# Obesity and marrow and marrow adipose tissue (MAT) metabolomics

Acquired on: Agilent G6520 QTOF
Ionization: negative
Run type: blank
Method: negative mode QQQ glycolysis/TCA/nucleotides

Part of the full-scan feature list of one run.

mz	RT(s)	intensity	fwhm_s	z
346.9	97	8.7e2	16	-
341.0	97	7.9e2	10	-
389.1	97	6.1e2	14	-
689.3	97	5.8e2	31	1
247.0	98	6.5e3	12	-
325.0	98	4.1e3	13	1
274.1	98	2.4e3	9	1
327.0	98	1.7e3	12	1
197.8	98	1.7e3	20	-
134.9	98	1.6e3	8	-
388.1	98	1.3e3	10	-
529.3	98	1.2e3	20	-
329.1	98	1.0e3	10	-
663.3	98	9.9e2	21	1
276.0	98	9.2e2	8	-
433.3	98	8.3e2	8	-
289.9	98	6.9e2	21	-
471.2	98	6.8e2	8	-
418.2	98	6.4e2	17	-
367.1	98	6.2e2	9	-
474.2	98	5.9e2	21	-
173.0	99	4.5e3	5	1
249.0	99	3.9e3	13	1
489.3	99	2.4e3	19	-
345.1	99	2.3e3	11	1
503.3	99	2.0e3	11	1
502.3	99	9.0e2	18	-
288.1	99	6.8e2	13	-
671.3	99	6.0e2	21	-
195.8	100	1.4e3	21	-
530.3	100	9.0e2	19	-
531.3	100	8.9e2	20	1
116.1	100	8.6e2	25	-
304.1	100	8.4e2	10	-
370.9	100	8.3e2	14	-
317.1	100	8.0e2	10	-
316.1	100	7.2e2	12	-
141.0	100	6.2e2	12	-
461.3	101	2.7e3	16	1
486.3	101	1.4e3	15	-
